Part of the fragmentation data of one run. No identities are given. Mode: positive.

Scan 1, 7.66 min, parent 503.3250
short [below 5%] | 71.057 / 77.036 / 95.056 / 105.075 / 106.075 / 109.062 / 121.068 / 131.088 / 135.048 / 135.125 / 136.085 / 146.100 / 156.101 / 165.057 / 171.079 / 176.996 / 190.016 / 215.105 / 228.113 / 232.078 / 282.203 / 289.164 / 371.259 / 379.277 / 390.276 / 424.827 / 430.459 / 442.325 / 472.107 / 486.313
medium [5-30%] | 390.256 / 441.325 / 459.333 / 460.338
tall [above 30% of base peak] | 389.255 / 503.325

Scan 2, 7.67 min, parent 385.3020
short [below 5%] | 83.051 / 84.048 / 116.055 / 122.108 / 125.065 / 127.040 / 130.169 / 151.122 / 193.157 / 202.048 / 213.101 / 215.093 / 287.848 / 323.325 / 326.985 / 339.357
medium [5-30%] | 79.057 / 326.231
tall [above 30% of base peak] | 385.299

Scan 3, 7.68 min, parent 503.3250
short [below 5%] | 93.071 / 105.071 / 109.100 / 120.089 / 136.071 / 166.056 / 179.071 / 200.112 / 200.239 / 219.195 / 220.831 / 241.171 / 253.101 / 254.132 / 261.165 / 263.144 / 268.153 / 271.166 / 303.156 / 309.338 / 371.241 / 372.237 / 385.153 / 391.262 / 405.787 / 434.351 / 441.329 / 442.299 / 442.329 / 459.332 / 460.336 / 460.357
medium [5-30%] | 309.190 / 390.264
tall [above 30% of base peak] | 389.254 / 503.324

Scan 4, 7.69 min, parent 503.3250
short [below 5%] | 95.099 / 100.119 / 107.082 / 133.101 / 136.067 / 136.075 / 161.111 / 165.060 / 168.949 / 169.068 / 173.127 / 195.010 / 195.157 / 208.154 / 226.127 / 254.175 / 269.002 / 279.184 / 280.198 / 295.209 / 300.194 / 376.099 / 382.784 / 403.185 / 459.325 / 460.333 / 467.303 / 485.322
medium [5-30%] | 131.088 / 172.116 / 390.254 / 391.265 / 441.315 / 459.347
tall [above 30% of base peak] | 389.253 / 503.323

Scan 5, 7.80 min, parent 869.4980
short [below 5%] | 155.071 / 156.079 / 170.095 / 171.067 / 184.111 / 186.091 / 199.099 / 200.106 / 214.122 / 215.094 / 230.115 / 243.126 / 244.129 / 259.121 / 271.156 / 287.153 / 315.184 / 331.178 / 347.175 / 391.201 / 419.232 / 435.227
tall [above 30% of base peak] | 869.492

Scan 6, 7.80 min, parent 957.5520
short [below 5%] | 214.123 / 243.127 / 257.137 / 271.159 / 287.155 / 375.208 / 419.231 / 507.286 / 523.286
tall [above 30% of base peak] | 957.549

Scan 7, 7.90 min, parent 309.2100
short [below 5%] | 87.085 / 95.086 / 136.103 / 141.073 / 173.905 / 210.878 / 211.893 / 213.011 / 245.903 / 272.979 / 273.939
medium [5-30%] | 67.057 / 77.036 / 123.087 / 135.048 / 175.096 / 190.874 / 210.904 / 227.892 / 268.921 / 268.986 / 269.990 / 285.191
tall [above 30% of base peak] | 161.101 / 209.880

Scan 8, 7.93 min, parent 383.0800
short [below 5%] | 165.157
medium [5-30%] | 109.066 / 117.060 / 122.996 / 131.085 / 140.138 / 140.151 / 141.150 / 142.078 / 162.045 / 165.132 / 171.110 / 173.118 / 177.977 / 179.975 / 190.070 / 206.094 / 212.960 / 226.971 / 234.036 / 234.052 / 236.037 / 239.977 / 249.970 / 252.115 / 267.019 / 268.014 / 269.025 / 285.037 / 287.030 / 325.278
tall [above 30% of base peak] | 116.056 / 148.028 / 172.117 / 204.092 / 210.958

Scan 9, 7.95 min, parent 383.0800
short [below 5%] | 108.925 / 116.978 / 117.057 / 148.952 / 192.076 / 206.097 / 235.044 / 236.040 / 266.014 / 266.932 / 284.021
medium [5-30%] | 117.978 / 128.148 / 146.011 / 150.964 / 165.134 / 170.107 / 172.120 / 173.121 / 176.979 / 177.981 / 179.976 / 190.068 / 202.073 / 209.950 / 210.959 / 212.955 / 228.973 / 234.041 / 252.052 / 267.017 / 285.037
tall [above 30% of base peak] | 116.056 / 140.148 / 148.030 / 204.091

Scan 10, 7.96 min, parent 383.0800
short [below 5%] | 57.070 / 89.029 / 98.101 / 117.061 / 140.148 / 170.104 / 177.978 / 190.070 / 212.957 / 287.035
medium [5-30%] | 59.993 / 148.033 / 172.121 / 204.093 / 210.961
tall [above 30% of base peak] | 88.025 / 116.056

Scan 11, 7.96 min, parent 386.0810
short [below 5%] | 61.989 / 84.082 / 90.025 / 91.022 / 95.086 / 148.007 / 149.035 / 150.015 / 150.937 / 152.970 / 184.083 / 210.076 / 213.952 / 227.820 / 236.038 / 240.987 / 257.947 / 342.319
medium [5-30%] | 59.990 / 90.017 / 101.901 / 117.058 / 118.052 / 135.114 / 140.146 / 148.027 / 162.041 / 164.042 / 170.110 / 172.121 / 175.967 / 179.975 / 204.092 / 212.963
tall [above 30% of base peak] | 88.024 / 116.057

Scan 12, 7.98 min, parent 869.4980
short [below 5%] | 111.046 / 127.042 / 141.055 / 142.064 / 155.073 / 156.080 / 171.068 / 183.105 / 186.093 / 199.099 / 200.109 / 214.123 / 230.120 / 243.127 / 259.119 / 271.156 / 287.150 / 303.145 / 331.181 / 419.235 / 435.232
tall [above 30% of base peak] | 869.497

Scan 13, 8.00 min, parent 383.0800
short [below 5%] | 117.999 / 134.086 / 136.923 / 148.026 / 148.039 / 162.045 / 183.917 / 211.973 / 214.991 / 234.044 / 236.038 / 252.043
medium [5-30%] | 59.993 / 117.060 / 140.147 / 172.120 / 204.094 / 210.960
tall [above 30% of base peak] | 88.025 / 116.056

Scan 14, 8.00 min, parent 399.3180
short [below 5%] | 69.071 / 70.067 / 81.072 / 87.043 / 88.025 / 95.089 / 97.111 / 98.028 / 98.982 / 100.074 / 104.978 / 105.072 / 111.011 / 111.054 / 123.038 / 125.003 / 128.061 / 129.022 / 139.889 / 144.075 / 148.032 / 149.027 / 171.121 / 174.856 / 185.082 / 192.860 / 209.143 / 210.970 / 241.934 / 256.005 / 258.147 / 279.183 / 285.925 / 299.325
medium [5-30%] | 116.059
tall [above 30% of base peak] | 399.316

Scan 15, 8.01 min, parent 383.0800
short [below 5%] | 57.074 / 84.085 / 117.052 / 118.052 / 118.067 / 140.153 / 148.025 / 152.159 / 170.102 / 172.119 / 179.979 / 212.958
medium [5-30%] | 59.991 / 90.021 / 95.090 / 191.985 / 204.091 / 210.960 / 218.033
tall [above 30% of base peak] | 88.025 / 116.057

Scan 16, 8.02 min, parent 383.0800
short [below 5%] | 79.059 / 93.078 / 98.103 / 118.052 / 124.934 / 128.148 / 134.005 / 148.023 / 148.031 / 150.031 / 169.092 / 170.107 / 174.120 / 181.051 / 190.069 / 223.969 / 224.994 / 235.180 / 242.975 / 248.264 / 308.159 / 367.169
medium [5-30%] | 59.994 / 117.060 / 130.073 / 172.121 / 177.978 / 179.135 / 204.094 / 210.954 / 212.967 / 228.980 / 234.049 / 236.040
tall [above 30% of base peak] | 88.025 / 116.057

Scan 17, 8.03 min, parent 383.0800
short [below 5%] | 78.050 / 98.095 / 109.042 / 110.109 / 126.134 / 130.070 / 131.094 / 138.127 / 148.028 / 164.024 / 170.099 / 174.128 / 177.982 / 181.922 / 184.929 / 204.101 / 213.963 / 224.981 / 228.979 / 237.975 / 267.027 / 291.708
medium [5-30%] | 84.086 / 111.124 / 117.059 / 140.151 / 172.110 / 172.126 / 179.981 / 195.937 / 206.074 / 210.960 / 235.043 / 254.042
tall [above 30% of base peak] | 88.025 / 116.056

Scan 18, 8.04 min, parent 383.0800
medium [5-30%] | 57.074 / 59.994 / 61.987 / 67.059 / 79.057 / 84.047 / 84.077 / 85.086 / 98.094 / 102.060 / 113.067 / 117.059 / 133.987 / 134.010 / 140.149 / 148.026 / 148.125 / 153.067 / 155.112 / 162.043 / 163.087 / 166.986 / 172.119 / 177.980 / 192.076 / 204.105 / 209.951 / 210.950 / 210.969 / 234.049 / 242.122 / 242.984 / 306.151 / 324.339
tall [above 30% of base peak] | 88.024 / 116.056

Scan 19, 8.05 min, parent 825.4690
short [below 5%] | 111.047 / 112.053 / 127.041 / 142.066 / 155.073 / 156.079 / 170.096 / 171.066 / 183.102 / 186.090 / 199.099 / 200.107 / 214.123 / 215.095 / 227.131 / 243.128 / 259.126 / 271.160 / 287.154 / 303.144 / 315.185 / 331.183 / 347.173 / 375.205 / 391.204 / 425.222
tall [above 30% of base peak] | 825.470

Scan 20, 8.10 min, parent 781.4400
short [below 5%] | 111.044 / 127.039 / 139.076 / 141.058 / 142.063 / 155.072 / 156.078 / 170.094 / 171.067 / 183.102 / 184.109 / 186.091 / 199.099 / 200.107 / 214.123 / 215.095 / 227.131 / 230.118 / 243.125 / 259.121 / 271.157 / 287.153 / 303.147 / 315.183 / 331.178 / 347.173 / 375.204
tall [above 30% of base peak] | 781.437

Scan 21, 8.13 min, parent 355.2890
short [below 5%] | 69.072 / 93.075 / 111.069 / 130.077 / 141.900 / 166.021 / 234.056
medium [5-30%] | 75.031 / 83.090 / 89.044 / 95.087 / 98.105 / 99.066 / 106.017 / 113.081 / 114.084 / 116.972 / 125.914 / 146.001 / 146.934 / 148.949 / 153.077 / 153.985 / 164.880 / 165.879 / 172.120 / 173.125 / 180.059 / 188.161 / 199.941 / 206.011 / 234.042 / 251.140
tall [above 30% of base peak] | 116.054 / 140.147 / 355.284

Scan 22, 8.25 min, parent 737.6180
short [below 5%] | 88.078 / 122.099 / 127.040 / 170.100 / 422.349 / 441.376
medium [5-30%] | 70.069 / 111.046 / 139.127 / 141.109 / 142.065 / 155.069 / 156.080 / 171.067 / 186.091 / 186.137 / 199.100 / 200.100 / 215.094 / 229.126 / 254.255 / 271.160 / 287.155 / 303.150 / 353.296 / 403.346 / 421.357 / 457.369
tall [above 30% of base peak] | 116.074 / 140.111 / 185.134 / 203.145 / 352.292 / 439.361 / 440.368 / 737.624

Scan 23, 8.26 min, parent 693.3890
short [below 5%] | 83.015 / 98.037 / 111.046 / 112.053 / 113.065 / 126.068 / 127.041 / 139.075 / 140.084 / 141.057 / 156.078 / 170.096 / 172.071 / 199.100 / 200.106 / 215.095 / 259.123 / 287.157 / 413.197 / 428.224 / 497.259 / 573.305 / 589.321 / 590.331
medium [5-30%] | 142.064 / 155.072 / 171.067 / 243.127
tall [above 30% of base peak] | 693.390

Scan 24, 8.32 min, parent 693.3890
short [below 5%] | 83.014 / 95.053 / 98.034 / 103.094 / 111.037 / 111.045 / 112.052 / 113.057 / 121.884 / 125.062 / 127.039 / 141.053 / 156.078 / 183.103 / 199.107 / 200.104 / 215.093 / 227.134 / 230.119 / 245.131 / 259.122 / 287.153 / 413.205 / 428.220 / 589.324
medium [5-30%] | 142.064 / 155.072 / 171.066 / 243.127
tall [above 30% of base peak] | 693.387

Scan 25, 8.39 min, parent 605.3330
short [below 5%] | 83.011 / 98.036 / 111.048 / 127.040 / 143.070 / 155.123 / 199.098 / 200.104 / 233.110 / 252.166 / 367.181 / 368.182 / 395.208 / 409.187 / 409.199 / 409.215 / 410.225 / 412.024 / 414.203 / 485.584 / 486.226 / 486.268 / 489.988 / 502.289 / 503.282
medium [5-30%] | 112.053 / 142.065 / 155.069 / 171.069 / 337.160 / 413.195 / 428.220 / 485.242 / 500.271 / 501.266
tall [above 30% of base peak] | 605.336

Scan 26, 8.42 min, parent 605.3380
short [below 5%] | 53.002 / 83.015 / 98.038 / 112.109 / 127.045 / 143.066 / 155.073 / 171.068 / 173.078 / 199.103 / 201.114 / 258.191 / 337.156 / 352.182 / 367.180 / 367.210 / 368.183 / 395.206 / 396.206 / 410.200 / 414.191 / 415.371 / 429.223 / 430.216 / 498.096 / 500.263 / 502.275 / 502.300
medium [5-30%] | 112.053 / 142.064 / 409.202 / 413.198 / 428.217 / 485.238 / 501.273
tall [above 30% of base peak] | 605.336

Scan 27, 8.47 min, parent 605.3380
short [below 5%] | 67.057 / 92.130 / 98.039 / 127.039 / 136.115 / 153.064 / 155.074 / 164.086 / 174.129 / 211.130 / 239.074 / 261.121 / 282.281 / 297.202 / 313.232 / 324.149 / 383.225 / 385.272 / 395.196 / 472.826 / 486.252
medium [5-30%] | 112.054 / 142.065 / 171.069 / 199.101 / 337.163 / 338.168 / 367.189 / 372.966 / 409.202 / 413.193 / 428.222 / 485.237 / 501.275 / 545.072
tall [above 30% of base peak] | 605.332

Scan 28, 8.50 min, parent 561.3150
short [below 5%] | 122.097 / 127.047 / 153.058 / 210.119 / 229.179 / 242.039 / 316.156 / 324.141 / 338.158 / 366.186 / 393.980 / 415.193 / 428.267 / 437.006 / 458.247 / 481.998 / 501.253
medium [5-30%] | 87.042 / 192.068 / 261.111 / 337.171 / 351.173 / 365.184 / 367.178 / 376.059 / 395.204 / 413.193 / 414.213 / 429.229 / 441.214 / 445.913 / 456.237 / 457.243 / 480.015
tall [above 30% of base peak] | 428.215 / 561.307

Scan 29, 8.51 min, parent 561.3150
short [below 5%] | 93.070 / 127.039 / 157.076 / 203.181 / 219.187 / 292.261 / 299.331 / 337.149 / 353.033 / 405.931 / 419.438 / 458.259 / 506.197
medium [5-30%] | 150.116 / 184.066 / 324.164 / 337.166 / 365.181 / 366.191 / 376.072 / 395.212 / 413.194 / 414.193 / 414.225 / 415.204 / 429.218 / 441.046 / 441.218 / 442.232 / 443.221 / 456.242 / 480.017 / 487.865
tall [above 30% of base peak] | 367.182 / 428.227 / 561.308

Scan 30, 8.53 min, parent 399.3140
short [below 5%] | 104.111 / 108.087 / 123.048 / 143.097 / 166.162 / 184.080 / 216.938 / 263.076 / 264.284 / 292.313 / 325.002
medium [5-30%] | 69.073 / 82.072 / 86.098 / 97.108 / 111.050 / 111.116 / 142.080 / 163.152 / 182.018 / 200.097 / 217.104 / 241.931 / 301.073 / 326.058 / 354.329
tall [above 30% of base peak] | 399.317

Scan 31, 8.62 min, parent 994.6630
medium [5-30%] | 86.100 / 130.054 / 140.149 / 185.163 / 213.167 / 229.125 / 245.193 / 283.209 / 311.213 / 325.177 / 329.212 / 342.199 / 342.224 / 395.020 / 395.274 / 396.262 / 405.277 / 413.305 / 427.295 / 442.292 / 443.247 / 509.345 / 526.385 / 536.372 / 554.381 / 554.411 / 555.378 / 686.461
tall [above 30% of base peak] | 199.187 / 201.128 / 227.181 / 310.210 / 328.196 / 328.222 / 423.292 / 441.297

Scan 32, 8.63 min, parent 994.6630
medium [5-30%] | 86.099 / 154.164 / 181.163 / 183.119 / 185.169 / 198.191 / 201.127 / 213.161 / 229.130 / 245.196 / 255.173 / 267.250 / 281.241 / 282.208 / 296.206 / 300.220 / 311.209 / 313.258 / 329.211 / 329.284 / 342.209 / 395.271 / 395.296 / 423.293 / 443.245 / 536.375 / 554.361 / 554.393 / 586.383 / 685.469
tall [above 30% of base peak] | 199.186 / 227.181 / 310.208 / 328.212 / 441.285 / 441.311

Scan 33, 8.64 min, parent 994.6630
medium [5-30%] | 86.099 / 198.192 / 201.127 / 213.168 / 229.124 / 245.197 / 254.229 / 281.225 / 283.208 / 295.249 / 297.192 / 328.185 / 329.289 / 360.216 / 395.285 / 413.271 / 414.277 / 423.300 / 424.293 / 442.286 / 442.314 / 443.248 / 509.343 / 554.390 / 555.372 / 556.307 / 594.466 / 685.468 / 881.566
tall [above 30% of base peak] | 199.187 / 227.181 / 310.206 / 328.197 / 328.219 / 342.209 / 441.290

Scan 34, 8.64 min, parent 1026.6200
medium [5-30%] | 86.100 / 104.056 / 183.116 / 218.144 / 229.121 / 296.223 / 329.160 / 329.202 / 343.239 / 343.294 / 344.035 / 344.205 / 360.165 / 427.267 / 455.257 / 455.276 / 455.325 / 456.268 / 473.278 / 474.279 / 523.388 / 554.249 / 568.348 / 572.340 / 586.366 / 587.368 / 685.439 / 703.420 / 737.493
tall [above 30% of base peak] | 201.127 / 217.139 / 245.137 / 324.225 / 328.190 / 342.231 / 459.235

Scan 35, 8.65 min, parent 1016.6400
short [below 5%] | 107.002 / 235.125 / 391.294 / 438.330 / 463.262 / 481.261 / 594.356 / 595.365 / 621.922 / 629.431 / 634.324 / 674.461 / 684.466 / 697.743 / 706.318 / 708.453 / 753.569 / 754.439 / 773.462 / 773.779 / 790.478 / 791.463 / 791.515 / 900.637 / 902.615 / 904.548 / 944.633 / 945.646 / 988.645 / 998.637 / 1008.717
medium [5-30%] | 700.474 / 707.436 / 772.462 / 903.555
tall [above 30% of base peak] | 1016.646

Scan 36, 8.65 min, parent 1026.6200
medium [5-30%] | 86.101 / 188.083 / 199.188 / 201.068 / 217.125 / 269.192 / 278.218 / 296.205 / 306.195 / 325.230 / 328.184 / 328.201 / 329.160 / 329.208 / 344.211 / 360.154 / 396.271 / 413.229 / 427.336 / 455.315 / 459.303 / 554.375 / 569.368 / 586.360 / 703.428
tall [above 30% of base peak] | 201.130 / 217.143 / 229.127 / 245.140 / 245.194 / 324.220 / 342.230 / 455.258 / 459.237 / 473.272 / 568.344

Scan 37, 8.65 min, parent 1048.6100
short [below 5%] | 235.122 / 382.202 / 383.214 / 409.235 / 481.221 / 491.298 / 562.337 / 567.331 / 594.370 / 612.301 / 612.337 / 613.292 / 653.352 / 661.413 / 690.408 / 698.409 / 708.426 / 726.394 / 726.427 / 732.447 / 805.449 / 806.469 / 822.415 / 822.465 / 823.441 / 824.440 / 918.561 / 935.539 / 936.544 / 937.521 / 976.655 / 1020.634 / 1028.474
medium [5-30%] | 725.396 / 804.424
tall [above 30% of base peak] | 1048.619

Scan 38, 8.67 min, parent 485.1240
medium [5-30%] | 88.078 / 132.044 / 132.053 / 133.105 / 135.107 / 167.968 / 172.088 / 174.093 / 179.089 / 201.148 / 203.149 / 211.154 / 216.104 / 219.148 / 220.183 / 227.969 / 233.168 / 237.145 / 238.009 / 273.188 / 279.089 / 279.212 / 283.198 / 382.930 / 384.290 / 430.100 / 430.329 / 435.239 / 452.153 / 467.048
tall [above 30% of base peak] | 219.180 / 485.119

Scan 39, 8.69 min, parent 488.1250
medium [5-30%] | 105.071 / 121.043 / 131.957 / 132.050 / 133.058 / 175.046 / 181.139 / 187.973 / 203.142 / 220.179 / 220.192 / 227.964 / 229.974 / 231.964 / 247.180 / 256.138 / 280.101 / 285.080 / 294.072 / 315.212 / 316.908 / 320.709 / 334.021 / 348.054 / 364.154 / 376.406 / 388.127 / 390.158 / 441.274 / 442.362 / 464.422
tall [above 30% of base peak] | 219.185 / 229.961 / 488.127

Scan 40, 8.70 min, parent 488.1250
medium [5-30%] | 95.091 / 121.108 / 123.100 / 141.106 / 167.959 / 169.957 / 183.124 / 186.004 / 193.132 / 201.129 / 209.102 / 217.089 / 220.180 / 220.194 / 221.077 / 223.135 / 254.158 / 256.263 / 266.067 / 272.271 / 308.251 / 318.152 / 387.137 / 430.340 / 437.366 / 437.811 / 488.118
tall [above 30% of base peak] | 132.052 / 203.148 / 219.176

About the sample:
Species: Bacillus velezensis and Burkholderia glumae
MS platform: Xevo G2 Q-Tof
Preparation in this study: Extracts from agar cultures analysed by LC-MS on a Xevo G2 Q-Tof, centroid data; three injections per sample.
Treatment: co-culture with B. glumae
Setting: interaction zone
Project: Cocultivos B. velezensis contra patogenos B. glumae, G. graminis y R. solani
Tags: coculture
Repository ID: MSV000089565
